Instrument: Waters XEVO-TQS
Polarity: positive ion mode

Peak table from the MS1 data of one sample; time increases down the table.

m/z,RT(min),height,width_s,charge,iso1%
59.395,8.50,6.1e6,77,-,-
186.839,8.50,5.7e6,19,-,-
174.415,8.50,5.6e6,13,-,-
138.873,8.50,5.3e6,20,-,-
182.420,8.52,7.8e6,12,-,-
253.436,8.52,7.6e6,33,-,-
187.287,8.52,7.6e6,35,-,-
187.351,8.52,6.5e6,31,-,-
227.886,8.52,6.4e6,46,-,-
111.079,8.52,5.7e6,7,-,-
345.003,8.52,5.5e6,8,-,-
226.670,8.52,4.5e6,6,-,-
182.484,8.52,4.1e6,9,-,-
176.721,8.54,7.4e6,86,-,-
331.620,8.54,6.8e6,35,-,-
304.919,8.54,6.8e6,33,-,-
116.010,8.54,6.3e6,10,-,-
333.221,8.54,6.2e6,36,-,-
254.973,8.54,5.2e6,27,-,-
189.144,8.54,4.6e6,8,-,-
332.901,8.56,7.7e6,28,-,-
55.937,8.56,7.5e6,19,-,-
332.645,8.56,7.2e6,22,-,-
187.159,8.56,7.1e6,32,-,-
332.837,8.56,6.7e6,31,-,-
333.157,8.56,6.4e6,29,-,-
332.069,8.56,6.3e6,30,-,-
111.271,8.56,4.8e6,14,-,-
333.093,8.57,7.7e6,32,-,-
331.684,8.57,7.3e6,31,-,-
333.285,8.57,6.8e6,27,-,-
332.965,8.57,6.6e6,30,-,-
254.717,8.57,6.5e6,20,-,-
184.149,8.57,6.4e6,12,-,-
254.845,8.57,5.8e6,19,-,-
255.101,8.57,5.5e6,26,-,-
255.165,8.57,5.5e6,18,-,-
251.515,8.59,7.4e6,35,-,-
175.312,8.59,7.1e6,44,-,-
333.029,8.59,7.0e6,31,-,-
305.367,8.59,7.0e6,44,-,-
305.431,8.59,6.2e6,40,-,-
610.647,8.59,5.6e6,5,-,-
186.775,8.59,4.9e6,10,-,-
333.349,8.59,4.9e6,18,-,-
332.261,8.59,4.8e6,17,-,-
305.303,8.61,7.7e6,32,-,-
304.727,8.61,6.7e6,13,-,-
167.115,8.61,5.9e6,15,-,-
181.459,8.61,5.2e6,21,-,-
293.073,8.61,5.1e6,20,-,-
55.745,8.61,4.8e6,7,-,-
331.812,8.62,6.5e6,19,-,-
331.748,8.62,6.1e6,22,-,-
251.579,8.62,5.4e6,18,-,-
186.711,8.62,5.1e6,15,-,-
181.716,8.62,4.4e6,10,-,-
188.888,8.62,4.3e6,9,-,-
322.592,8.64,7.1e6,46,-,-
332.197,8.64,6.5e6,23,-,-
56.129,8.64,5.9e6,6,-,-
278.602,8.64,5.1e6,10,-,-
292.881,8.64,4.6e6,11,-,-
148.927,8.66,6.4e6,17,-,-
148.863,8.67,7.1e6,8,-,-
148.607,8.67,6.4e6,10,-,-
156.484,8.67,6.4e6,9,-,-
149.055,8.67,6.1e6,26,-,-
254.653,8.67,5.6e6,27,-,-
304.791,8.69,7.2e6,27,-,-
172.686,8.69,6.3e6,101,-,-
148.735,8.69,5.3e6,13,-,-
173.519,8.69,5.2e6,39,-,-
321.696,8.71,6.8e6,32,-,-
183.957,8.71,4.4e6,9,-,-
228.142,8.72,6.9e6,93,-,-
228.463,8.72,6.1e6,32,-,-
315.036,8.72,4.3e6,6,-,-
177.297,8.74,6.3e6,109,-,-
120.685,8.76,7.0e6,78,-,-
228.078,8.76,6.6e6,81,-,-
176.977,8.77,7.4e6,90,-,-
227.758,8.77,5.6e6,40,-,-
139.257,8.77,4.2e6,15,-,-
252.412,8.79,6.3e6,56,-,-
139.065,8.79,5.6e6,10,-,-
197.917,8.79,4.7e6,7,-,-
56.193,8.81,5.5e6,8,-,-
209.060,8.81,5.3e6,28,-,-
56.001,8.81,4.0e6,11,-,-
110.951,8.82,6.4e6,4,-,-
166.794,8.84,6.6e6,10,-,-
111.015,8.84,6.0e6,8,-,-
111.143,8.84,5.8e6,12,-,-
228.399,8.84,5.8e6,36,-,-
111.079,8.84,5.8e6,13,-,-
251.579,8.84,5.4e6,7,-,-
55.937,8.84,5.2e6,16,-,-
295.186,8.84,5.1e6,15,-,-
176.849,8.86,7.9e6,42,-,-
166.923,8.86,7.2e6,11,-,-
606.870,8.86,6.4e6,54,-,-
55.809,8.86,4.7e6,10,-,-
56.065,8.87,5.5e6,16,-,-
189.144,8.87,4.1e6,7,-,-
167.307,8.89,5.8e6,13,-,-
110.823,8.89,5.5e6,15,-,-
345.579,8.89,4.4e6,5,-,-
209.252,8.89,3.9e6,5,-,-
608.727,8.91,7.8e6,43,-,-
252.156,8.91,7.3e6,25,-,-
251.707,8.91,6.7e6,16,-,-
606.934,8.91,6.7e6,23,-,-
181.780,8.91,5.9e6,51,-,-
182.420,8.91,5.6e6,28,-,-
344.747,8.91,5.3e6,12,-,-
281.163,8.91,5.1e6,14,-,-
166.666,8.91,4.6e6,6,-,-
645.156,8.92,7.5e6,44,-,-
209.124,8.92,5.7e6,9,-,-
293.265,8.92,5.5e6,9,-,-
292.945,8.92,5.3e6,51,-,-
252.092,8.94,7.0e6,24,-,-
251.900,8.94,6.2e6,18,-,-
293.137,8.94,5.9e6,55,-,-
228.206,8.96,7.3e6,94,-,-
227.886,8.96,7.0e6,30,-,-
251.835,8.96,6.9e6,19,-,-
252.284,8.96,6.2e6,14,-,-
128.434,8.96,5.9e6,7,-,-
293.329,8.96,5.6e6,13,-,-
156.484,8.96,5.6e6,25,-,-
227.822,8.96,5.3e6,52,-,-
314.844,8.96,5.0e6,32,-,-
227.950,8.97,7.2e6,89,-,-
161.223,8.97,5.5e6,6,-,-
293.073,8.97,5.4e6,29,-,-
148.991,8.97,5.1e6,13,-,-
184.149,8.97,5.1e6,13,-,-
252.220,8.99,7.2e6,20,-,-
252.028,8.99,7.0e6,21,-,-
645.027,8.99,6.5e6,41,-,-
387.391,8.99,6.4e6,18,-,-
387.455,8.99,6.2e6,13,-,-
209.188,8.99,6.2e6,23,-,-
251.771,8.99,5.9e6,21,-,-
315.100,8.99,5.8e6,51,-,-
252.348,8.99,5.4e6,21,-,-
387.262,9.01,7.2e6,15,-,-
120.621,9.01,6.0e6,49,-,-
293.393,9.01,5.6e6,29,-,-
278.602,9.01,5.1e6,8,-,-
645.476,9.02,7.5e6,45,-,-
644.963,9.02,5.5e6,20,-,-
208.932,9.02,4.7e6,13,-,-
161.031,9.02,4.6e6,18,-,-
387.198,9.04,7.8e6,17,-,-
149.120,9.04,5.9e6,22,-,-
55.745,9.04,5.5e6,22,-,-
610.903,9.04,5.3e6,9,-,-
281.291,9.04,5.2e6,7,-,-
134.134,9.04,5.0e6,6,-,-
386.622,9.04,4.9e6,6,-,-
239.157,9.04,4.6e6,8,-,-
189.208,9.04,4.2e6,9,-,-
121.198,9.06,7.7e6,102,-,-
345.195,9.06,7.6e6,74,-,-
314.972,9.06,7.0e6,55,-,-
645.604,9.06,6.7e6,24,-,-
251.964,9.06,6.7e6,28,-,-
293.201,9.06,6.5e6,34,-,-
314.908,9.06,5.7e6,51,-,-
134.070,9.06,4.9e6,10,-,-
148.799,9.06,4.7e6,10,-,-
386.686,9.06,4.5e6,8,-,-
645.796,9.06,4.2e6,10,-,-
444.952,9.06,3.9e6,9,-,-
386.942,9.07,7.0e6,16,-,-
121.326,9.07,7.0e6,34,-,-
606.998,9.07,6.8e6,9,-,-
386.878,9.07,6.6e6,18,-,-
387.134,9.07,6.6e6,10,-,-
386.814,9.07,6.2e6,15,-,-
386.750,9.07,5.7e6,18,-,-
209.252,9.07,4.4e6,10,-,-
134.006,9.07,4.1e6,8,-,-
134.262,9.07,4.0e6,11,-,-
177.105,9.09,7.8e6,93,-,-
387.006,9.09,7.3e6,12,-,-
644.899,9.09,5.5e6,11,-,-
194.139,9.11,4.8e6,11,-,-
445.016,9.11,4.3e6,11,-,-
134.198,9.11,4.1e6,11,-,-
158.021,9.11,4.0e6,9,-,-
645.091,9.12,7.1e6,39,-,-
121.390,9.12,4.9e6,11,-,-
227.502,9.14,7.2e6,45,-,-
315.164,9.14,6.3e6,59,-,-
293.009,9.14,5.7e6,28,-,-
292.817,9.14,5.7e6,22,-,-
279.498,9.14,5.5e6,31,-,-
251.643,9.14,4.5e6,4,-,-
292.881,9.16,6.4e6,17,-,-
281.227,9.16,5.9e6,16,-,-
228.463,9.16,5.6e6,16,-,-
184.085,9.16,5.4e6,12,-,-
183.893,9.16,4.6e6,11,-,-
133.878,9.16,4.6e6,29,-,-
645.860,9.16,3.8e6,10,-,-
645.348,9.17,7.9e6,33,-,-
645.219,9.17,7.9e6,45,-,-
177.233,9.17,7.8e6,86,-,-
148.863,9.17,7.6e6,16,-,-
166.730,9.17,6.0e6,34,-,-
293.265,9.17,5.1e6,16,-,-
56.193,9.17,4.8e6,12,-,-
149.055,9.17,4.6e6,11,-,-
167.307,9.19,7.6e6,22,-,-
295.122,9.19,5.4e6,6,-,-
386.686,9.19,4.3e6,7,-,-
157.893,9.19,3.8e6,11,-,-
165.514,9.19,3.7e6,6,-,-
330.148,9.21,7.0e6,29,-,-
167.051,9.21,6.7e6,35,-,-
167.371,9.21,5.5e6,28,-,-
281.035,9.21,4.8e6,17,-,-
166.602,9.21,4.6e6,8,-,-
292.689,9.21,4.5e6,11,-,-
189.144,9.21,4.2e6,14,-,-
161.287,9.21,3.9e6,10,-,-
138.745,9.22,6.1e6,30,-,-
344.747,9.22,5.4e6,11,-,-
175.184,9.22,4.8e6,11,-,-
138.617,9.22,4.6e6,17,-,-
315.036,9.24,6.8e6,54,-,-
315.356,9.24,6.2e6,45,-,-
117.547,9.24,5.6e6,20,-,-
167.435,9.24,4.6e6,11,-,-
610.839,9.24,4.5e6,8,-,-
315.292,9.26,6.5e6,51,-,-
327.715,9.26,6.1e6,37,-,-
177.361,9.26,5.4e6,13,-,-
281.163,9.26,5.3e6,12,-,-
315.485,9.26,4.8e6,20,-,-
120.557,9.26,4.6e6,33,-,-
281.099,9.26,4.6e6,17,-,-
293.329,9.26,4.5e6,15,-,-
139.001,9.26,4.1e6,9,-,-
281.419,9.26,4.1e6,5,-,-
610.711,9.27,7.3e6,42,-,-
167.179,9.27,6.9e6,74,-,-
330.084,9.27,6.9e6,31,-,-
166.666,9.27,6.6e6,15,-,-
252.476,9.27,6.4e6,31,-,-
610.903,9.27,5.2e6,8,-,-
606.998,9.27,4.9e6,15,-,-
55.745,9.27,4.8e6,7,-,-
174.799,9.27,4.5e6,19,-,-
144.445,9.29,4.9e6,9,-,-
189.080,9.29,4.3e6,7,-,-
165.898,9.29,4.1e6,17,-,-
160.967,9.29,4.1e6,7,-,-
330.276,9.31,7.1e6,29,-,-
170.765,9.31,6.9e6,34,-,-
330.340,9.31,6.4e6,28,-,-
166.154,9.31,4.9e6,6,-,-
293.009,9.31,4.7e6,32,-,-
170.637,9.31,4.4e6,13,-,-
148.671,9.31,3.6e6,9,-,-
345.515,9.32,7.0e6,48,-,-
171.149,9.32,6.0e6,27,-,-
226.670,9.32,5.1e6,11,-,-
254.525,9.32,5.0e6,13,-,-
254.077,9.32,4.7e6,19,-,-
158.726,9.32,4.3e6,13,-,-
330.020,9.34,6.7e6,33,-,-
329.827,9.34,6.3e6,30,-,-
174.927,9.34,6.1e6,37,-,-
330.404,9.34,5.7e6,20,-,-
329.699,9.34,5.7e6,19,-,-
327.779,9.34,5.6e6,20,-,-
170.701,9.36,6.9e6,13,-,-
331.428,9.36,6.3e6,31,-,-
252.604,9.36,5.5e6,33,-,-
387.134,9.36,5.2e6,20,-,-
330.212,9.36,5.1e6,25,-,-
253.949,9.36,5.0e6,19,-,-
253.372,9.36,4.8e6,30,-,-
251.451,9.36,4.8e6,7,-,-
182.356,9.36,4.6e6,7,-,-
128.434,9.36,4.4e6,17,-,-
315.228,9.37,6.8e6,39,-,-
328.227,9.37,6.4e6,26,-,-
329.764,9.37,6.1e6,32,-,-
254.333,9.37,6.0e6,19,-,-
386.750,9.37,5.0e6,12,-,-
386.686,9.37,4.5e6,8,-,-
99.359,9.39,7.0e6,32,-,-
329.956,9.39,6.0e6,25,-,-
327.971,9.39,5.6e6,30,-,-
170.829,9.39,5.4e6,32,-,-
253.757,9.39,5.3e6,16,-,-
175.248,9.39,3.9e6,9,-,-
250.491,9.41,6.9e6,36,-,-
386.814,9.41,4.9e6,18,-,-
255.165,9.41,4.1e6,11,-,-
387.519,9.41,3.5e6,4,-,-
254.141,9.42,5.9e6,23,-,-
171.341,9.42,5.9e6,30,-,-
171.405,9.42,5.8e6,24,-,-
254.269,9.42,5.4e6,21,-,-
251.387,9.42,5.2e6,28,-,-
329.892,9.42,5.1e6,35,-,-
254.397,9.42,4.8e6,20,-,-
174.735,9.42,4.7e6,9,-,-
122.158,9.42,4.5e6,12,-,-
281.163,9.42,3.6e6,11,-,-
252.540,9.44,6.8e6,31,-,-
327.843,9.44,6.1e6,30,-,-
387.262,9.44,6.1e6,15,-,-
133.942,9.44,6.0e6,19,-,-
387.198,9.44,5.9e6,18,-,-
254.013,9.44,5.9e6,19,-,-
387.326,9.44,5.3e6,17,-,-
331.492,9.44,5.2e6,11,-,-
175.055,9.44,4.9e6,38,-,-
328.163,9.46,5.3e6,25,-,-
386.942,9.46,5.3e6,14,-,-
386.878,9.46,5.2e6,16,-,-
175.184,9.46,4.7e6,6,-,-
144.445,9.47,5.4e6,10,-,-
292.881,9.47,3.7e6,7,-,-
254.461,9.49,5.3e6,21,-,-
254.205,9.49,4.6e6,23,-,-
55.745,9.49,4.4e6,11,-,-
56.257,9.49,3.9e6,8,-,-
293.265,9.51,3.9e6,12,-,-
181.523,9.51,3.9e6,8,-,-
608.727,9.52,4.7e6,4,-,-
199.006,9.52,4.2e6,9,-,-
111.143,9.54,4.8e6,12,-,-
111.207,9.54,4.7e6,14,-,-
177.233,9.54,4.4e6,8,-,-
315.420,9.56,4.6e6,17,-,-
166.666,9.56,4.3e6,13,-,-
328.099,9.57,6.4e6,30,-,-
606.742,9.59,4.0e6,9,-,-
172.622,9.59,3.6e6,5,-,-
133.750,9.61,3.8e6,13,-,-
171.982,9.62,4.7e6,28,-,-
198.942,9.62,4.1e6,4,-,-
121.326,9.62,3.8e6,17,-,-
171.661,9.64,5.5e6,22,-,-
171.277,9.64,4.5e6,12,-,-
610.519,9.64,4.4e6,15,-,-
279.498,9.64,3.8e6,20,-,-
183.637,9.66,3.1e6,7,-,-
166.154,9.67,5.2e6,9,-,-
344.747,9.67,4.2e6,22,-,-
315.228,9.67,4.1e6,10,-,-
122.094,9.69,3.7e6,10,-,-
139.321,9.71,4.0e6,13,-,-
183.893,9.71,4.0e6,13,-,-
173.647,9.71,3.9e6,18,-,-
122.030,9.72,3.9e6,5,-,-
161.095,9.72,3.2e6,13,-,-
181.651,9.74,3.7e6,8,-,-
133.878,9.77,3.6e6,10,-,-
189.272,9.77,3.2e6,13,-,-
163.849,9.77,2.7e6,10,-,-
73.741,9.81,2.4e6,6,-,-
198.750,9.82,3.9e6,16,-,-
164.105,9.82,3.0e6,12,-,-
133.942,9.82,2.8e6,8,-,-
218.985,9.84,2.7e6,8,-,-
189.208,9.86,3.3e6,6,-,-
239.221,9.86,2.8e6,9,-,-
141.178,9.88,3.1e6,8,-,-
73.934,9.88,2.9e6,12,-,-
133.750,9.89,3.7e6,7,-,-
189.144,9.89,2.8e6,8,-,-
165.642,9.94,4.7e6,8,-,-
148.991,9.94,3.5e6,10,-,-
